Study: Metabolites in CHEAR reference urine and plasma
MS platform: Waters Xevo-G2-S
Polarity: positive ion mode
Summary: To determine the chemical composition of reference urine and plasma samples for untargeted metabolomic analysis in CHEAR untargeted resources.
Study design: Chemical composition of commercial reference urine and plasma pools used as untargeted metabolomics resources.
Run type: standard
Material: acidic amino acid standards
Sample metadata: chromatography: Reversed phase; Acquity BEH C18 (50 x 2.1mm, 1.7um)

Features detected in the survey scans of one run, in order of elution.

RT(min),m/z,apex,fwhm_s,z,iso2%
9.70,191.053,2.8e2,15,-,-
9.70,1111.380,2.3e2,5,1,-
9.70,154.072,2.1e2,14,-,-
9.70,397.166,1.6e2,11,-,-
9.70,398.181,1.1e2,14,-,-
9.72,256.014,3.1e2,14,-,-
9.72,269.969,3.0e2,5,-,-
9.72,270.069,2.6e2,6,-,-
9.72,298.132,1.7e2,6,-,-
9.72,155.070,1.6e2,9,-,-
9.72,271.976,1.4e2,11,-,-
9.72,102.033,1.4e2,9,-,-
9.72,146.057,9.1e1,10,-,-
9.74,297.610,9.9e2,10,2,-
9.74,600.240,6.8e2,13,-,-
9.74,1134.543,5.3e2,16,1,-
9.74,1149.493,4.3e2,7,-,-
9.74,594.245,3.7e2,13,-,-
9.74,594.218,3.7e2,33,-,-
9.74,271.984,2.2e2,8,-,-
9.74,557.123,1.5e2,10,-,-
9.74,1164.422,1.2e2,10,-,-
9.74,120.079,1.0e2,8,-,-
9.75,1133.507,9.1e2,12,-,-
9.75,579.242,9.1e2,15,-,-
9.75,298.121,5.2e2,7,-,-
9.75,1155.513,3.7e2,7,1,-
9.75,556.108,3.4e2,10,-,-
9.75,575.770,3.3e2,10,-,-
9.75,580.284,3.1e2,5,-,-
9.75,280.091,1.7e2,5,-,-
9.75,199.181,1.7e2,4,-,-
9.75,539.263,1.6e2,7,-,-
9.75,393.217,1.5e2,5,-,-
9.75,1133.440,1.4e2,8,1,-
9.75,269.953,1.1e2,14,-,-
9.75,510.268,1.0e2,10,-,-
9.77,557.186,3.8e2,8,-,-
9.77,580.238,3.2e2,7,-,-
9.77,594.198,2.9e2,16,-,-
